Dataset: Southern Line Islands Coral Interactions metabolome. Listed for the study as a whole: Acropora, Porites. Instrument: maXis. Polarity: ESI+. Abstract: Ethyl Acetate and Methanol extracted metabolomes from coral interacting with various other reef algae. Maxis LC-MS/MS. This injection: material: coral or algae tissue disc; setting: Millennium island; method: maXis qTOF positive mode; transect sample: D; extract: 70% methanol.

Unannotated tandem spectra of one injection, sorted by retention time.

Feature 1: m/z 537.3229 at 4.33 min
mass/charge  norm. int.
=======================
   220.9393        30.4
   240.9174        32.8
   265.0905        21.6
   268.9281        16.0
   310.0880        26.4
   320.9516        20.0
   336.9891        35.2
   341.8806        24.0
   354.1138        25.6
   356.8645        38.4
   356.8908        31.2
   357.2706        12.8
   366.8860        25.6
   398.4228        33.6
   398.9116        40.0
   401.9145        24.8
   416.8580        24.8
   422.8447        41.6
   437.8815        26.4
   530.5660         9.6
   532.4794        18.4
   537.3258       100.0

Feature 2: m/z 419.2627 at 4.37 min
mass/charge  norm. int.
=======================
   119.9585        56.5
   123.1136        39.1
   212.8411        45.7
   233.0680        40.2
   244.9409        48.9
   265.1361        56.5
   275.0994        34.8
   277.0968        47.8
   297.3283        38.0
   308.1566        43.5
   309.2056        44.6
   327.2039        67.4
   334.8226        37.0
   334.8806        47.8
   336.2043        45.7
   349.1504        37.0
   371.2336        50.0
   377.0351        48.9
   380.3504        39.1
   395.1642        52.2
   417.1997        43.5
   419.2619       100.0

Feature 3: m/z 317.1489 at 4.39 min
mass/charge  norm. int.
=======================
   106.0662        22.5
   122.0552        33.5
   131.0941        23.5
   134.0601        22.5
   135.0664        81.0
   144.8884        24.5
   148.0747        89.0
   149.0795        25.5
   150.0556        26.0
   151.0397        38.5
   155.9167        29.5
   164.0726        26.0
   166.0879        64.0
   176.0699        56.5
   186.9444        24.5
   194.0793       100.0
   229.1253        22.5
   233.9046        25.5
   240.1616        22.5
   254.9213        25.0
   256.9049        28.0
   261.9216        28.5

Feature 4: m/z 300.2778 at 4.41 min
mass/charge  norm. int.
=======================
    71.9776        31.4
    98.8514        30.8
   135.0820        28.9
   140.1453       100.0
   159.0885        30.8
   165.0400        32.1
   171.1293        31.4
   191.0675        32.1
   200.0681        28.2
   208.0627        28.2
   213.9720        30.1
   230.9247        27.6
   238.9383        31.4
   240.9236        30.8
   242.0401        35.9
   242.9048        32.7
   247.9308        27.6
   248.9064        39.1
   257.2593        31.4
   263.7267        33.3
   263.7507        30.8
   266.9474        29.5

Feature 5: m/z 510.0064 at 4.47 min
mass/charge  norm. int.
=======================
   221.1971        41.4
   258.1920        29.3
   288.9156        41.4
   312.8387        27.6
   338.9471        31.9
   342.8976        32.8
   354.6764        27.6
   360.9560        34.5
   390.3642        49.1
   404.6930        55.2
   406.3844        35.4
   429.9346        47.4
   438.3987        34.5
   468.9507        34.5
   479.8835        32.8
   489.3472        42.2
   502.3010        48.3
   507.3068       100.0
   507.3855        34.5
   507.7622        42.2
   508.2700        98.3
   508.3015        74.1

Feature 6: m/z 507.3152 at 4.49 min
mass/charge  norm. int.
=======================
   153.0892        36.4
   164.9199        44.4
   228.0064        34.4
   234.8368        43.4
   261.1167        54.5
   291.2204        36.4
   295.1428        37.4
   323.1485        32.3
   331.8539        39.4
   368.7873        38.4
   369.8353        45.5
   370.4020        58.6
   374.9357        33.3
   383.3958        58.6
   386.7859        41.4
   392.0528        40.4
   409.3384        43.4
   450.2203        41.4
   472.8374        33.3
   472.8850        39.4
   505.2535        42.4
   507.3139       100.0

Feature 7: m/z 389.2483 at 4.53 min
mass/charge  norm. int.
=======================
   149.0207        48.7
   150.0260        25.4
   173.1400        19.6
   181.9706        20.6
   194.9218        23.8
   206.9675        23.3
   215.0594        32.3
   228.9238        24.3
   237.8658        22.2
   249.8903        26.5
   271.8573        21.7
   292.8801        21.7
   300.9007        21.7
   306.3772        23.3
   308.9326        24.3
   310.0916        22.8
   331.3318        20.6
   336.9161        23.3
   365.1346        20.1
   387.1858        20.1
   387.2342       100.0
   389.2471        93.7

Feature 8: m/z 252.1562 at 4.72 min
mass/charge  norm. int.
=======================
    91.0547        40.0
    97.0137        31.3
   114.9522        32.2
   139.0709        35.6
   150.1234        37.4
   158.8976        39.1
   158.9277        47.8
   169.0215        36.5
   179.9542        56.5
   192.8624        31.3
   198.9225        31.3
   209.1000        34.8
   216.9404        41.7
   220.0967        39.1
   222.1151        38.3
   223.1277        36.5
   230.9153        38.3
   234.9491       100.0
   235.9572        37.4
   236.0089        36.5
   236.9485        33.9
   238.1541        32.2

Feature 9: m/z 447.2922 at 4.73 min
mass/charge  norm. int.
=======================
   137.1320         9.6
   209.0309        11.1
   211.0298        13.3
   228.9355        15.5
   235.0712         9.6
   240.8739         9.9
   241.1983        10.1
   252.9194        11.3
   260.9072        11.8
   264.8278        10.6
   274.3302        10.3
   287.1448        12.8
   293.9501        12.3
   294.1822         9.9
   309.8633        14.8
   344.9636        10.6
   349.0009        10.6
   371.2827         9.9
   379.2171        13.0
   422.3123        12.3
   428.8076        11.8
   447.2900       100.0

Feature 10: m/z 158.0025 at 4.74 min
mass/charge  norm. int.
=======================
    88.9514        47.0
    92.0545        49.0
    98.9641        36.0
   106.9599        52.0
   106.9866        18.0
   116.9292        37.0
   121.9370        32.0
   133.9807        39.0
   134.9408       100.0
   141.0685        33.0
   143.0683        39.0

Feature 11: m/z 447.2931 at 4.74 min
mass/charge  norm. int.
=======================
   160.0085         8.0
   193.0367        11.2
   206.0777        11.8
   219.0616         7.4
   220.8948         7.4
   251.0902        11.2
   258.9115         7.8
   274.9109         8.8
   278.8784        10.9
   283.0854         6.7
   286.8752         8.4
   291.1215         8.2
   306.8962         7.6
   349.3061        14.3
   355.3618         7.8
   362.1890         6.3
   376.0806         9.9
   377.8311        11.8
   383.9293         6.9
   399.2373        10.7
   406.9092         8.2
   447.2907       100.0

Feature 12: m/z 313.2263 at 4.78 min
mass/charge  norm. int.
=======================
   138.9114        44.1
   158.9729        36.0
   161.0828        37.8
   181.1042        41.4
   184.1144        44.1
   185.1232        40.6
   197.1173        51.4
   198.1287        88.3
   199.1315        35.1
   212.1376        42.3
   216.0994        39.6
   227.1173        34.2
   228.9085        35.1
   251.1059        40.6
   258.9066        38.7
   265.0222        38.7
   268.2025        77.5
   269.9144        44.1
   272.8916        48.7
   290.8973        34.2
   308.9077        37.8
   313.2249       100.0

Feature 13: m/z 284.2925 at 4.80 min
mass/charge  norm. int.
=======================
   151.1175        40.3
   154.0578        31.7
   161.1332        35.3
   164.9757        31.7
   171.1069        30.2
   181.1281        28.8
   182.9434        31.7
   184.1095       100.0
   185.1143        61.9
   185.9165        37.4
   187.1315        29.5
   194.0166        41.7
   195.0993        33.8
   196.1292        41.7
   211.1280        31.7
   212.0689        28.8
   212.1424        75.5
   224.9388        31.7
   230.9393        41.0
   234.9490        29.5
   248.9374        42.5
   282.1950        33.1

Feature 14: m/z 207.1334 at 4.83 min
mass/charge  norm. int.
=======================
   104.9645        40.2
   106.9764        39.1
   120.9479        48.9
   121.0377        55.4
   122.9678        40.2
   128.9560        34.8
   130.9776        89.1
   134.1052        43.5
   140.9811        32.6
   142.0228        43.5
   149.0938        57.6
   149.1108        44.6
   152.9558        40.2
   156.9777       100.0
   166.9682        41.3
   174.9858        43.5
   192.8764        21.7
   196.9135        57.6
   198.9380        60.9

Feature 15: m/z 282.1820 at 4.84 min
mass/charge  norm. int.
=======================
   100.9560        24.0
   101.0600        24.0
   103.0687        22.9
   109.0095        19.1
   127.9612        22.9
   143.0517        24.6
   163.1482        19.1
   171.0980        21.9
   171.9478        20.2
   184.1104       100.0
   185.1063        26.2
   197.9175        22.9
   200.9926        21.3
   212.1389        24.6
   215.8949        21.3
   223.0002        24.6
   224.9511        24.0
   225.1482        21.3
   228.0213        19.7
   230.1087        23.5
   269.9245        27.9
   270.9195        25.1

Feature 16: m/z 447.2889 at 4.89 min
mass/charge  norm. int.
=======================
   115.0891        26.9
   188.1380        28.5
   193.0452        27.7
   213.0996        31.5
   214.8668        33.8
   216.8728        32.3
   245.0780        30.0
   303.9297        39.2
   310.8667        50.8
   313.9131        34.6
   314.8765        27.7
   314.9083        29.2
   333.9091        27.7
   364.0706        31.5
   369.4334        36.9
   369.8965        35.4
   412.8491        28.5
   412.8774        26.9
   431.2517        39.2
   445.2754        30.0
   445.3600        29.2
   447.2903       100.0

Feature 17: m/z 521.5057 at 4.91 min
mass/charge  norm. int.
=======================
   226.9465        29.5
   303.1146        31.2
   327.9168        42.8
   339.7971        36.6
   348.9157        42.8
   348.9827        39.3
   353.1593        29.5
   395.4843        45.5
   424.8400        32.2
   434.7592        38.4
   438.8272        32.2
   441.4787        28.6
   442.4937       100.0
   451.4900        56.2
   480.4932        40.2
   489.4916        34.8
   498.5024        61.6
   500.7534        49.1
   506.3182        33.9
   507.5057        56.2
   519.2729        40.2
   519.3798        38.4

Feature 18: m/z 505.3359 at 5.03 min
mass/charge  norm. int.
=======================
    99.0532         6.9
   153.0222         3.9
   193.0837         6.4
   221.0309         4.3
   236.1528         3.8
   266.0018         5.5
   277.0998         5.1
   282.1452         4.3
   285.9254         6.5
   332.8585         4.8
   345.1413         3.8
   350.2926         4.8
   355.8386         5.3
   370.3517         4.5
   383.9372         3.9
   389.2789         4.5
   398.2206         4.3
   406.8089         5.7
   478.1488         5.6
   503.2959         7.6
   503.3400         3.9
   505.3333       100.0

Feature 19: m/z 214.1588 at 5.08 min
mass/charge  norm. int.
=======================
   109.0659        47.8
   116.9304        39.6
   118.9231        41.4
   120.9348        50.4
   128.0626        33.3
   132.9530        28.8
   133.9301        47.8
   138.9491        24.3
   139.1110        31.5
   151.9385        39.6
   156.0780        41.4
   157.0807        39.6
   159.1161        32.4
   169.0838        33.3
   171.1004       100.0
   179.9598        50.4
   182.9356        33.3
   184.1131        56.7
   189.0781        36.0
   192.9732        45.0
   207.0447        38.7
   214.1566        46.9

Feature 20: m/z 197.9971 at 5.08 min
mass/charge  norm. int.
=======================
   100.9560        28.2
   106.9976        26.5
   120.9535        21.2
   131.0915        25.9
   138.9643        24.1
   139.9624        21.2
   140.9583        43.5
   150.9514        10.0
   152.9558        16.5
   154.9858        22.9
   156.9624       100.0
   157.9599        23.5
   158.9655        18.2
   163.9653        12.4
   174.9664        52.9
   176.9790        24.7
   177.0481        13.5
   192.9843        25.9
   194.0696        27.1

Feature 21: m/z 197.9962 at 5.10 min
mass/charge  norm. int.
=======================
    96.9393        35.6
   102.9495        22.1
   106.9929        64.4
   116.9777        52.9
   120.9515        99.0
   135.0773        30.8
   138.9616        91.4
   140.9551       100.0
   146.9702        44.2
   150.9525        35.6
   154.0358        42.3
   156.9651        80.8
   157.0691        47.1
   158.9712        39.4
   161.9556        50.0
   169.0630        56.7
   174.8358        37.5
   174.9793        82.7
   176.9776        67.3
   190.9574        34.6
   194.8995        26.9

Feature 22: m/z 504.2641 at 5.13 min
mass/charge  norm. int.
=======================
   123.0801        10.8
   163.0716        10.3
   239.1620        12.2
   251.1623        19.2
   279.1207        13.9
   318.1900        11.1
   321.1970        11.7
   335.1130        16.1
   338.2464        13.6
   344.1505        13.6
   347.2924        11.9
   360.6598        13.6
   362.8554        12.8
   407.9933        10.6
   427.0656        11.1
   440.0739        11.4
   443.2156        11.7
   457.2693        11.7
   460.2533        12.5
   486.2596        10.6
   488.2997        18.3
   504.2618       100.0

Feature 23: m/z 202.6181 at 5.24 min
mass/charge  norm. int.
=======================
   110.9737        18.1
   112.9892        19.8
   127.0040        26.9
   134.9409        17.0
   138.9609        19.8
   140.9599        17.0
   142.9399        19.8
   143.8933        17.0
   145.9249        26.9
   158.9079         4.4
   160.9491        14.3
   163.0059        19.8
   176.9740        16.5
   178.8722        27.5
   183.0660       100.0
   183.0999        22.5
   185.0116        30.8
   195.1497        16.5
   201.0779        61.5

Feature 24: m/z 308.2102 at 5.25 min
mass/charge  norm. int.
=======================
    82.9701        28.1
   117.0919        26.6
   148.9457        21.6
   183.0646       100.0
   194.0004        21.6
   199.0588        20.6
   201.0761        83.9
   203.0832        26.1
   211.9477        28.1
   219.0876        74.4
   237.0989        94.0
   242.1641        26.6
   245.1558        23.1
   247.0730        26.1
   249.1075        22.1
   260.1109        21.1
   263.1596        26.1
   265.0869        22.1
   268.1585        22.1
   274.8880        22.1
   283.1024        25.1
   295.1974        20.6

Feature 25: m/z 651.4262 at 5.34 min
mass/charge  norm. int.
=======================
   133.9854        21.1
   135.0518        24.7
   202.1001        23.2
   205.0819        16.8
   249.0571        23.2
   279.1145        18.9
   321.0905        21.1
   344.1475        30.0
   363.1632        28.4
   442.1857        22.1
   458.8291        17.9
   472.8022        15.3
   498.7690        20.0
   506.2734        19.5
   510.2219        21.6
   540.7549        25.8
   547.2911        21.1
   556.8260        20.0
   560.3681        23.2
   596.8537        22.1
   649.3806        16.3
   651.4255       100.0

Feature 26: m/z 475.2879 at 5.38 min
mass/charge  norm. int.
=======================
   177.0878        47.2
   215.0184        39.6
   215.1440        44.0
   225.8715        36.3
   250.1771       100.0
   251.1692        39.6
   291.1217        40.6
   295.0468        36.3
   310.1090        50.5
   313.2045        40.6
   346.1517        62.6
   354.8745        49.4
   355.1220        38.5
   363.1596        46.2
   375.1859        37.4
   392.4545        37.4
   411.2449        52.8
   416.8336        40.6
   420.8621        60.4
   429.2872        56.0
   451.1833        39.6
   473.3262        39.6

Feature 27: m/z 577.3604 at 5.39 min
mass/charge  norm. int.
=======================
   104.1038        48.9
   166.9143        39.4
   182.0833        45.8
   202.1511        46.8
   225.0646        51.1
   278.9119        39.4
   288.1579        48.9
   313.8283        40.4
   315.2473        40.4
   335.1393        67.0
   346.1295        50.0
   350.9077        46.8
   351.8889        51.1
   443.5010        46.8
   459.0382        42.6
   476.7488        57.5
   483.1277        41.5
   486.8885        48.9
   508.0396        39.4
   555.7701        59.6
   575.2359        62.7
   577.3597       100.0

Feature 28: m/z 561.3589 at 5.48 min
mass/charge  norm. int.
=======================
   123.0429        33.3
   162.9704        43.9
   183.0565        27.3
   221.9345        29.5
   245.1901        29.5
   295.0880        36.4
   307.1581        28.8
   322.1223        44.7
   323.1519        34.1
   342.0537        33.3
   347.8647        40.2
   356.9548        34.1
   360.4378        43.9
   369.0203        37.1
   375.1976        30.3
   377.1818        32.6
   414.8050        34.8
   448.2754        29.5
   457.8068        32.6
   501.9080        39.4
   541.3386        30.3
   561.3611       100.0

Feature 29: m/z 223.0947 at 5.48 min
mass/charge  norm. int.
=======================
   105.9435        22.3
   116.9283        26.3
   121.0290        24.0
   129.0193        23.4
   138.9606        29.7
   140.9646        28.6
   147.0306        26.3
   147.0595        24.0
   147.9733        26.9
   149.0194       100.0
   150.9515        25.7
   151.0737        21.1
   154.0804        24.0
   155.0354        23.4
   158.9054        21.1
   159.9709        29.7
   165.0298        32.0
   192.0013        25.7
   192.9235        38.9
   198.0156        21.1
   204.9196        27.4
   212.0056        28.0

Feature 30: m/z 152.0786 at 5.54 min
mass/charge  norm. int.
=======================
    73.9153        32.0
   105.0318        45.9
   109.0822         4.9
   114.0366        11.5
   116.9281        33.6
   128.0152        32.0
   134.9411       100.0
   135.1004        43.4
   136.9341        33.6
   137.9655        31.2
   143.0017        33.6
   148.1185        23.8
   148.1475         4.9
   150.0894        36.9
